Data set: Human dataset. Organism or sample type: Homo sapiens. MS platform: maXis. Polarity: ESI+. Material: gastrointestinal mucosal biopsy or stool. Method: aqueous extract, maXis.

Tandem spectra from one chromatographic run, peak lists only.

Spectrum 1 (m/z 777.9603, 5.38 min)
104.0528   205
110.0714   183
120.0816   238
124.0795   192
129.1016   775
133.0860   1000
136.0761   297
144.0767   326
149.0735   331
155.0971   267
157.0958   188
166.0892   281
177.1110   584
186.1236   330
187.1429   327
201.1238   179
215.1372   371
221.1390   187
244.0927   259
260.1073   557
373.1885   230
726.4263   197

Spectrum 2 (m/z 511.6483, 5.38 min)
102.0680   452
111.0707   106
115.0725   134
124.0792   389
133.0859   1000
134.0878   211
144.0763   342
146.0913   333
159.0964   92
166.0880   383
175.0964   174
177.1121   821
190.1157   115
221.1364   288
287.1496   94
331.2128   97
349.1861   113
393.2122   114
415.2582   124
437.2327   126
463.2470   132
485.2778   118

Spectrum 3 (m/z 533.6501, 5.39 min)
102.0680   176
124.0803   197
131.0675   113
133.0860   1000
134.0873   116
144.0762   498
146.0927   175
155.0998   141
166.0896   242
174.0728   117
175.0944   95
177.1122   817
178.1138   118
188.1016   167
196.0833   150
221.1364   257
265.1647   106
287.1460   83
309.1871   96
393.2061   125
437.2310   100
525.2820   110

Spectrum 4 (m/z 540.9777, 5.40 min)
102.0677   205
124.0802   250
133.0859   1000
134.0900   77
138.0318   156
139.0531   80
144.0757   503
146.0944   141
155.0990   133
160.0443   141
166.0890   334
174.0701   108
177.1113   778
182.0587   80
188.1021   143
196.0867   112
210.1164   183
221.1382   208
232.1274   71
233.0691   86
393.2088   90
481.2603   87

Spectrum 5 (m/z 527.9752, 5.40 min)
102.0671   281
117.0916   91
124.0802   423
133.0856   1000
134.0896   142
144.0763   256
146.0935   340
155.0991   112
166.0866   80
168.1062   82
177.1124   651
188.1029   111
199.0922   76
199.1250   86
221.1407   132
305.1573   70
349.1839   86
393.2113   91
437.2352   79
481.2632   94
525.2880   64
526.2839   98

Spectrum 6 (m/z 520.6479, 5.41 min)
102.0675   279
120.0761   51
124.0798   251
131.0677   62
133.0851   1000
144.0728   91
146.0916   276
147.0375   54
152.0614   75
155.1018   83
161.0641   54
168.1071   83
175.0968   64
176.0359   55
177.1111   318
178.1138   104
196.0833   55
221.1367   154
277.0937   62
324.2228   51
349.1806   57
365.7010   58

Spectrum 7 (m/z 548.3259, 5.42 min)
102.0676   260
124.0807   217
133.0854   1000
144.0764   567
146.0940   186
152.0619   76
155.0985   142
166.0895   254
174.0724   68
177.1113   583
188.1023   206
196.0859   113
210.1151   100
221.1373   176
232.1262   86
305.1540   71
331.1687   82
349.1782   85
393.2075   71
437.2357   91
481.2544   89
525.2841   106

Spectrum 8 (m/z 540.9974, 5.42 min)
102.0672   344
111.0722   77
117.0889   66
124.0796   294
131.0686   71
133.0852   1000
134.0891   78
144.0773   216
146.0925   214
155.0974   141
166.0896   172
168.1074   97
177.1116   538
178.1139   86
221.1385   108
222.1433   52
349.1833   87
393.2114   95
419.2267   52
437.2323   55
481.2625   76
525.2925   63

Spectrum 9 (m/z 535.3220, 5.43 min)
102.0675   333
111.0725   58
113.0616   71
115.0757   50
124.0800   314
131.0675   52
133.0854   1000
134.0885   59
144.0756   75
146.0927   217
155.0977   114
159.0996   45
166.0883   55
174.0675   40
175.0928   40
177.1106   501
199.1276   49
221.1380   76

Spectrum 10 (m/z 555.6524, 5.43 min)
102.0660   219
124.0788   127
131.0693   88
133.0861   1000
134.0881   97
137.0613   79
138.0329   86
144.0761   400
146.0919   173
155.0977   148
166.0895   406
168.1057   86
177.1112   729
182.0591   77
188.1023   282
196.0873   97
199.0948   81
210.1154   136
221.1383   257
232.1285   128
331.1714   80
525.2880   86

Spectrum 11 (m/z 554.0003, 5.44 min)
102.0674   299
124.0805   272
131.0701   109
133.0853   1000
134.0868   90
137.0614   85
138.0298   80
144.0762   408
146.0931   186
147.0345   91
155.0991   156
160.0449   81
166.0894   289
168.1064   107
175.0948   83
177.1117   919
178.1128   85
188.1023   160
221.1383   219
265.1631   82
331.1714   97
437.2300   88

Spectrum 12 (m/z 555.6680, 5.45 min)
102.0673   286
124.0809   241
133.0853   1000
134.0898   59
144.0764   337
146.0931   255
155.0981   124
166.0896   144
168.1062   78
175.0951   59
177.1116   513
178.1150   73
188.1031   89
199.1253   75
221.1386   187
265.1632   59
349.1822   78
375.1944   56
393.2093   85
437.2343   69
481.2563   63
525.2845   92

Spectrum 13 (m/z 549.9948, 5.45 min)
102.0674   375
111.0724   51
113.0599   40
115.0739   58
117.0894   48
124.0810   257
131.0696   97
133.0854   1000
134.0887   69
144.0765   118
146.0922   209
155.0982   122
157.0835   41
159.1016   41
166.0887   113
177.1115   522
178.1136   89
188.1014   63
221.1363   89

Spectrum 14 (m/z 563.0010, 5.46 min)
102.0673   344
124.0794   175
131.0671   82
133.0853   1000
134.0895   107
137.0628   97
144.0758   453
146.0919   190
155.0989   186
166.0893   254
174.0736   156
175.0948   91
177.1114   774
178.1131   91
188.1021   269
196.0867   84
210.1155   99
221.1384   375
265.1622   77
309.1931   76
435.2198   81
437.2342   123

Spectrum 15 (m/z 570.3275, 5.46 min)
124.0815   142
133.0854   1000
144.0759   917
146.0932   102
147.0378   107
152.0584   101
155.0995   153
166.0898   490
175.0933   110
177.1115   730
188.1032   223
199.0935   96
210.1153   140
221.1379   235
232.1280   157
331.1720   104
391.1917   112
437.2342   124

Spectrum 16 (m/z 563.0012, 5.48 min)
102.0667   332
115.0742   53
124.0801   304
131.0685   59
133.0854   1000
134.0871   79
144.0766   151
146.0936   114
155.0981   173
166.0901   116
168.1043   41
175.0964   44
177.1110   500
178.1131   48
188.1024   101
221.1386   103
232.1251   42

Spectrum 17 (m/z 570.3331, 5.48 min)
102.0672   361
124.0810   232
133.0851   1000
144.0759   294
146.0931   164
155.0988   130
166.0894   192
168.1060   55
175.0944   84
177.1116   600
178.1163   71
188.1021   102
199.0928   60
199.1274   62
210.1166   60
221.1377   120
265.1663   55
331.1716   56
349.1850   63
393.2107   58
481.2610   65
525.2875   63

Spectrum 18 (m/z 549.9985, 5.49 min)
102.0677   636
111.0716   59
114.0608   78
115.0772   62
117.0921   89
124.0779   185
132.0997   74
133.0853   1000
134.0886   68
136.0733   112
139.0519   91
144.0768   169
146.0925   272
155.0994   79
159.0991   69
177.1115   446
178.1138   76
182.0518   66
184.0770   75
221.1361   85
251.0799   69
436.1646   69

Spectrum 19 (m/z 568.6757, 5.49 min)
102.0678   409
117.0916   60
124.0797   229
131.0698   52
133.0856   1000
134.0904   67
144.0763   330
146.0936   203
155.0989   170
166.0892   210
168.1068   107
175.0953   84
177.1112   631
178.1159   86
188.1021   103
199.1254   81
210.1157   51
221.1382   199
222.1407   66
391.1927   52
393.2061   76
525.2840   72

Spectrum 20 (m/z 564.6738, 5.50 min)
102.0668   518
111.0739   101
115.0719   47
120.0790   68
124.0807   366
131.0699   103
133.0854   1000
134.0862   127
144.0759   154
145.0813   71
146.0929   137
155.0980   156
160.0480   69
168.1062   60
175.0951   115
177.1113   633
178.1132   72
221.1352   76
262.1243   41
284.1332   59
371.2223   50
525.2829   52

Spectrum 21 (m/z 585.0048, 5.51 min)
102.0672   240
124.0798   299
133.0856   1000
134.0884   170
138.0324   81
144.0761   564
146.0938   178
147.0371   101
155.0985   167
166.0891   289
168.1060   112
175.0961   101
177.1114   724
178.1145   87
188.1025   140
199.0913   84
221.1372   213
391.1947   86
393.2104   89
437.2308   101
481.2635   97
525.2886   107

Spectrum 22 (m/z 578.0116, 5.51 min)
102.0670   269
111.0734   65
124.0799   323
131.0699   108
133.0857   1000
134.0893   95
144.0764   263
146.0931   219
155.0984   158
157.0833   42
164.1011   45
166.0898   146
168.1057   58
175.0953   79
177.1117   690
178.1168   88
188.1029   59
221.1356   98
569.3120   42

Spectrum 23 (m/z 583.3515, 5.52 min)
102.0673   431
117.0897   91
124.0797   264
133.0854   1000
134.0898   59
138.0340   57
144.0762   310
146.0929   146
155.0982   157
160.0442   63
166.0883   193
168.1080   85
175.0945   84
177.1111   508
188.1008   116
199.0922   67
199.1217   56
204.0705   63
210.1159   74
221.1374   287
232.1298   88
437.2336   113

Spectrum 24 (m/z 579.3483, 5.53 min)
102.0667   567
111.0728   65
113.0581   55
115.0739   46
117.0915   45
124.0805   465
131.0694   120
133.0853   1000
134.0889   72
138.0341   48
142.0909   56
144.0765   130
146.0931   241
155.0988   179
159.0956   47
166.0890   63
174.0705   53
175.0956   111
177.1111   644
178.1162   49
188.1008   67
232.1316   45

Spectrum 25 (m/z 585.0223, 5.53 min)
102.0683   196
111.0745   70
117.0903   93
124.0797   228
131.0699   72
133.0856   1000
134.0889   119
144.0766   424
146.0924   238
155.0978   141
166.0888   219
175.0959   86
177.1109   688
188.1032   96
221.1372   224
265.1669   86
349.1803   80
375.1959   70
393.2090   109
558.0156   89
567.2966   78
569.3107   97

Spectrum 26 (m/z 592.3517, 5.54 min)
102.0680   297
113.0589   53
117.0931   90
124.0794   265
131.0683   89
133.0851   1000
144.0759   303
146.0935   161
155.0987   286
159.0977   63
166.0887   177
168.1066   76
177.1108   572
178.1156   70
188.1015   96
189.0394   54
210.1150   83
221.1369   173
287.1455   52
375.1940   49
437.2303   56
569.3135   87

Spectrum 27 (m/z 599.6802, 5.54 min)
102.0671   366
117.0914   68
124.0801   256
131.0706   69
133.0854   1000
134.0903   136
144.0756   362
146.0931   79
147.0355   66
155.0973   132
166.0897   276
177.1120   634
188.1007   284
199.1243   122
221.1374   324
232.1249   67
243.1180   81
265.1638   82
349.1843   75
437.2332   93
525.2903   103
569.3131   88

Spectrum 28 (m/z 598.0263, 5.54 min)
102.0676   270
111.0712   87
113.0578   61
117.0887   61
124.0801   198
131.0717   55
133.0852   1000
134.0898   75
144.0766   365
146.0929   174
155.0997   179
166.0895   227
174.0719   60
175.0950   82
177.1115   579
178.1145   54
182.0585   124
188.1000   137
196.0833   53
210.1160   93
221.1363   201
481.2568   62

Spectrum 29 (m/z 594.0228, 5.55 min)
102.0674   302
117.0896   53
124.0804   268
129.1025   72
133.0856   1000
134.0889   70
144.0769   121
146.0929   188
155.0978   148
177.1116   418
178.1158   51
221.1372   135

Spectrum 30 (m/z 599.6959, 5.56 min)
102.0668   358
110.0682   61
115.0719   66
117.0901   152
124.0794   293
129.1016   84
133.0855   1000
134.0895   85
144.0763   456
146.0933   176
155.0981   170
166.0890   272
168.1059   116
175.0948   75
177.1108   523
178.1135   111
188.1019   130
210.1161   60
221.1381   217
287.1410   61
349.1846   65
419.2192   91

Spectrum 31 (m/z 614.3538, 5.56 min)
102.0662   266
111.0711   62
124.0795   127
133.0851   1000
134.0891   71
144.0761   591
146.0925   189
155.0970   114
166.0889   448
174.0718   70
177.1115   874
183.1504   69
188.1031   300
210.1175   182
221.1380   211
233.0770   63
265.1638   95
283.1753   72
393.2109   77
435.2184   101
437.2377   72
526.2878   63

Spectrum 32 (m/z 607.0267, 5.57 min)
102.0668   294
111.0701   63
113.0596   54
124.0804   184
133.0854   1000
144.0761   214
146.0930   154
152.0577   61
155.0973   180
166.0893   216
168.1047   147
174.0735   67
175.0945   91
177.1107   578
178.1112   81
188.1034   121
199.1241   106
210.1136   78
221.1379   274
437.2382   60
481.2595   61
525.2873   60

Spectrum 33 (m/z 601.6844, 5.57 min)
102.0681   392
122.0693   103
124.0794   263
131.0693   105
133.0860   1000
144.0762   371
146.0937   262
155.0981   216
166.0876   138
168.1050   154
175.0936   92
177.1120   460
178.1145   119
188.1028   163
190.1195   101
218.0999   116
221.1353   431
232.1264   103
437.2355   89
481.2589   99
525.2912   106
599.3217   116

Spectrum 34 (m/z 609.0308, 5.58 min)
102.0662   320
111.0699   82
115.0760   131
120.0798   67
124.0797   324
131.0684   55
133.0850   1000
134.0899   66
138.0350   51
144.0765   165
146.0938   229
155.0969   244
166.0890   82
177.1108   446
178.1163   53
188.1013   99
199.1218   56
210.1142   61
221.1371   127
233.0699   54
349.1788   64
607.3243   57

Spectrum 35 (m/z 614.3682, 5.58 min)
102.0664   335
117.0878   68
122.0656   85
124.0804   288
129.1015   113
131.0701   94
133.0855   1000
144.0757   201
146.0925   247
155.1003   175
166.0888   300
168.1057   110
177.1112   632
178.1135   67
188.1013   146
199.1240   73
210.1123   98
221.1354   167
232.1282   70
349.1823   69
437.2325   74
569.3132   98

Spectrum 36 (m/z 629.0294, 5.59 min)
102.0649   198
117.0885   103
124.0792   272
131.0690   106
133.0859   968
134.0892   133
144.0764   685
146.0927   249
151.0551   92
155.0951   87
166.0885   549
168.1071   96
175.0931   92
177.1109   1000
188.1042   164
199.1258   95
210.1173   167
221.1367   362
265.1604   110
287.1477   93
437.2315   115
525.2814   110

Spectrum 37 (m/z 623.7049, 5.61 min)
477.9865   46
540.0028   109
622.0263   1000

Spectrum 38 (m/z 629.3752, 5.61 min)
102.0669   263
117.1064   67
124.0803   297
129.1040   69
131.0622   87
133.0845   1000
144.0759   348
146.0921   252
155.0987   225
159.0462   73
166.0910   105
168.1074   72
177.1103   564
178.1112   100
188.0996   115
210.1135   104
221.1345   160
393.1993   111
435.2119   98
437.2385   187
463.2404   62
525.2813   102

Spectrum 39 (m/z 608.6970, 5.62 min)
102.0674   445
111.0707   96
124.0785   217
129.1052   123
133.0845   1000
136.0601   115
144.0751   163
146.0913   217
153.1457   106
177.1089   667
178.1107   99
188.1005   118
203.1231   109
209.1001   102
221.1373   142
231.0887   110
269.1074   96
437.6831   101
476.2399   99
477.1817   100
482.2668   97
592.2914   101

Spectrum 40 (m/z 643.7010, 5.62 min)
102.0668   287
124.0798   203
133.0842   1000
134.0866   85
144.0750   508
146.0936   111
152.0564   93
166.0869   385
167.0924   123
177.1102   502
188.1017   205
210.1137   113
221.1370   88
223.1542   99
233.0675   97
254.1416   150
265.1649   80
331.1708   124
347.1640   110
393.2073   82
569.3157   85
602.0176   130

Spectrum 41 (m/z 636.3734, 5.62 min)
89.0582   85
102.0667   274
110.0684   65
124.0785   197
129.1008   91
133.0845   1000
138.0311   70
142.0890   72
144.0758   192
146.0917   102
152.0579   68
155.0976   129
166.0864   197
175.0930   86
177.1121   614
178.1142   80
188.1028   215
221.1346   168
271.1417   64
283.1705   102
309.1895   68
393.2090   67

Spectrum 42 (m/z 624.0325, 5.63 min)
477.9836   44
540.0005   129
622.0240   1000

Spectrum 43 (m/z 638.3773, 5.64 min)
102.0659   370
111.0708   84
124.0798   366
129.1006   67
131.0643   96
133.0842   1000
144.0744   261
145.0849   71
146.0924   136
155.0951   217
166.0860   203
175.0967   188
177.1104   372
188.1003   185
190.1167   76
199.1216   78
221.1337   120
232.1246   82
239.1412   61
265.1616   64
602.0101   99
603.0135   63

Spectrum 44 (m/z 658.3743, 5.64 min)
102.0657   216
120.0804   178
124.0795   255
131.0715   146
133.0843   1000
137.0608   131
138.0294   175
144.0761   584
155.0962   261
159.0952   143
160.0408   235
166.0872   505
177.1099   862
188.0991   526
210.1152   308
221.1360   162
243.1169   205
265.1582   229
286.1331   136
375.1978   171
437.2275   163
481.2579   170

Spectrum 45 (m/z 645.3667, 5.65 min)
102.0677   301
117.0888   139
120.0787   186
124.0782   632
130.0877   130
133.0849   1000
144.0753   443
146.0925   295
151.0590   125
166.0883   248
175.0955   189
177.1102   331
179.1147   161
188.1003   248
221.1400   287
261.0933   135
265.1595   144
300.1486   141
309.1836   123
355.7273   125
613.3269   125
643.6956   130

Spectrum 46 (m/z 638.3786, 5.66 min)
102.0674   268
124.0790   281
129.1003   100
133.0845   1000
134.0879   134
135.1014   120
144.0766   87
146.0933   264
155.0925   195
166.0860   90
177.1105   231
199.1257   154
201.1207   104
210.1071   147
221.1364   158
226.1468   90
248.1437   96
343.1498   92
470.7536   92
512.8102   93
590.8484   106
602.0160   159

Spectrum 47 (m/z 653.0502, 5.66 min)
102.0663   320
110.0712   104
124.0781   348
129.0964   94
131.0695   113
133.0840   1000
144.0732   293
146.0935   317
155.0970   298
166.0879   117
175.1191   90
177.1094   605
185.1720   92
188.1033   185
190.1166   113
210.1156   158
221.1387   113
232.1237   122
375.1850   120
419.2248   91
525.2911   91
569.3149   98

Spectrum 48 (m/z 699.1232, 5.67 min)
110.0697   1000
120.0787   783
129.1010   673
141.0992   605
159.1130   362
169.0944   521
173.1265   932
181.1029   839
183.1099   432
187.1081   509
187.1423   385
201.1205   484
209.0998   785
215.1354   435
244.1232   437
251.1477   448
280.1374   757
298.1377   547
393.2203   645
405.2244   393
506.3008   369
524.2322   378

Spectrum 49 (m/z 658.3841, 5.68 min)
102.0675   554
120.0786   270
124.0795   521
131.0656   246
133.0831   1000
134.0884   209
144.0733   774
146.0911   333
155.0963   517
166.0859   270
168.1069   289
177.1121   538
188.0973   317
197.1001   207
199.1295   314
210.1079   282
214.1133   216
221.1336   239
428.2442   223
481.2650   216
536.9171   209
559.2860   270

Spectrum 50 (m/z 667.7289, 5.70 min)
102.0661   187
110.0702   68
120.0775   86
124.0791   279
130.0645   52
133.0856   295
144.0780   51
146.0942   79
155.0976   66
168.1019   69
173.0882   64
173.1254   100
177.1114   182
178.1157   51
214.1084   65
221.1407   55
341.1924   59
475.9865   68
525.2854   51
602.0288   50
622.0220   1000
623.0294   106

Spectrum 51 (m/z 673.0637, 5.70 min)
102.0658   190
115.0739   136
120.0808   201
133.0839   1000
138.1316   134
144.0747   254
146.0916   190
155.0942   145
164.0892   140
166.0865   197
177.1100   670
178.1112   204
188.1036   357
195.7720   154
204.0711   263
221.1333   247
228.0949   152
241.0106   136
249.0411   188
308.1644   138
349.1794   167
400.8931   149

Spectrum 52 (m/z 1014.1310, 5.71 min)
129.1022   440
201.1230   214
215.1355   197
231.0580   462
256.1660   288
273.0701   301
342.0946   230
388.0963   870
389.0977   273
473.1889   457
474.1884   248
501.1790   743
502.1835   352
572.2164   1000
573.2221   255
589.3421   273
643.2527   829
644.2569   481
645.2549   200
756.3337   369
757.3409   354
855.3989   236

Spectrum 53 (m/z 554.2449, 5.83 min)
102.0664   156
120.0837   82
133.0842   166
146.0964   87
155.0959   81
177.1118   177
178.1146   82
213.0827   102
234.0878   92
374.1646   96
391.1834   86
395.2448   86
409.8392   88
443.2626   83
453.0927   94
464.2632   81
471.2233   82
503.2898   85
520.2837   115
536.2333   193
544.0287   83
554.2442   1000

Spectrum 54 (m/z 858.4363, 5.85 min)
110.0712   358
120.0797   334
129.1006   647
136.0751   587
137.0793   201
185.0888   418
185.1641   622
195.1122   239
201.0646   212
201.1259   258
213.1585   1000
224.1527   266
226.1525   398
230.1144   196
235.1418   227
256.1436   211
284.1199   343
312.2263   346
447.2893   224
465.1238   212
471.3342   229
750.8413   214

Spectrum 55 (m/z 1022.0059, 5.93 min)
171.1140   235
183.0761   276
185.0925   232
199.1073   181
201.0876   940
202.0882   266
213.0849   295
240.1319   177
242.1151   202
256.1262   300
258.1068   215
284.1256   276
325.1535   284
330.1284   1000
395.1522   235
413.1626   395
414.1695   252
431.1759   290
484.1981   735
502.2154   185
628.2562   192
942.9681   237

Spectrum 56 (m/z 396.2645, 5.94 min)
115.9593   96
134.0964   218
140.0051   85
155.0119   56
157.9759   55
162.0928   57
193.9067   59
219.1483   1000
220.1514   128
235.1792   55
246.9919   56
254.9302   86
275.0960   55
280.9392   58
286.9717   56
317.1955   64
319.1989   65
327.9698   63
331.2147   101
337.6554   61
394.3439   63
396.2648   239

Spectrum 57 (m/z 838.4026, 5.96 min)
120.0790   1000
126.0501   223
129.1014   541
130.0636   234
130.1037   314
136.0762   420
148.0533   236
155.0781   323
159.0912   354
185.0905   220
214.1201   266
215.1465   304
235.1096   255
240.1312   207
245.0851   232
247.0950   316
298.1375   264
344.1578   321
392.1436   250
528.7637   216
542.2375   366
644.0072   218

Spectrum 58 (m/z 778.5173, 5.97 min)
110.0714   432
120.0798   1000
121.0845   202
129.1024   797
132.0780   198
136.0755   209
148.0598   525
155.0799   229
159.0911   240
173.1290   265
181.0942   185
183.1473   229
186.1235   192
201.1245   163
212.1044   198
214.1198   240
228.1351   192
267.1477   169
272.1237   194
303.1063   169
310.1818   208
352.1561   180

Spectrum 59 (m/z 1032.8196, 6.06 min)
102.0549   182
172.0589   531
200.1384   173
212.1077   183
226.1170   242
259.0934   501
301.1013   607
303.1463   173
355.2391   279
427.2354   180
430.1426   1000
431.1559   182
498.2818   178
515.2319   235
543.2283   425
544.2298   187
590.3466   196
614.2626   875
615.2751   305
685.3004   481
686.2989   319
798.3960   309

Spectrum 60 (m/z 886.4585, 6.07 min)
102.0514   155
120.0798   408
129.1001   581
136.0756   371
159.0901   220
173.1249   159
186.1221   201
199.1803   441
209.1147   159
211.1489   166
213.0877   213
213.1567   158
218.1439   178
227.1733   1000
235.1383   152
326.2453   268
397.3130   242
401.1973   167
471.3194   314
489.3062   160
578.3063   198
680.3045   151
